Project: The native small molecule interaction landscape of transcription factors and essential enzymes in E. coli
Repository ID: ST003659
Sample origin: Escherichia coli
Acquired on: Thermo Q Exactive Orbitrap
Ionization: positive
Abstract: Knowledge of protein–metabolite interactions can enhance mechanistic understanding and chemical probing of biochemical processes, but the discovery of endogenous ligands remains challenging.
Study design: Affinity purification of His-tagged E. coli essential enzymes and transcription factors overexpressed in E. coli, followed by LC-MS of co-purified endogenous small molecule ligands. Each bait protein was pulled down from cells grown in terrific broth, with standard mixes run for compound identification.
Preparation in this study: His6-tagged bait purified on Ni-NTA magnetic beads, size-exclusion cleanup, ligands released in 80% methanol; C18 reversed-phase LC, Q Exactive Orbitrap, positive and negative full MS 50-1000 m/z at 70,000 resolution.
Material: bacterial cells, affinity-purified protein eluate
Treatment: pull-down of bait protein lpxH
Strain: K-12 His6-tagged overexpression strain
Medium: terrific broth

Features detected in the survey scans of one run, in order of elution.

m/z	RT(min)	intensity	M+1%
118.151	5.40	5.6e4	-
118.259	5.44	6.0e4	-
317.210	5.46	6.9e4	-
877.817	5.54	4.8e4	-
181.131	5.59	3.8e4	-
363.147	5.63	6.7e4	-
292.180	5.69	7.0e4	-
179.162	5.78	4.4e4	-
419.118	5.82	6.2e4	-
168.945	5.82	5.3e4	-
324.169	5.82	4.5e4	-
459.111	5.86	6.6e4	-
525.083	5.86	5.4e4	-
152.070	5.86	4.1e4	-
186.221	5.88	6.6e4	-
218.189	5.88	6.5e4	-
156.990	5.97	5.5e4	-
164.143	5.99	7.2e4	-
144.927	6.01	5.5e4	-
146.153	6.03	5.6e4	-
329.246	6.05	6.8e4	-
355.196	6.07	4.9e4	-
877.818	6.16	5.4e4	-
357.144	6.24	6.6e4	-
317.218	6.35	7.3e4	-
152.070	6.35	5.3e4	-
118.020	6.41	6.0e4	-
194.117	6.45	6.5e4	-
363.131	6.45	5.5e4	-
180.101	6.53	7.0e4	-
240.221	6.57	6.8e4	-
442.126	6.59	6.1e4	-
120.138	6.64	6.6e4	-
317.218	6.64	6.3e4	-
143.154	6.66	5.1e4	-
362.133	6.68	6.8e4	-
164.143	6.68	6.5e4	-
152.070	6.80	7.5e4	-
241.230	6.86	7.3e4	-
401.109	6.86	7.0e4	-
397.111	6.92	6.8e4	-
329.246	6.95	6.7e4	-
379.126	7.01	6.9e4	-
121.130	7.03	6.3e4	-
364.134	7.07	6.8e4	-
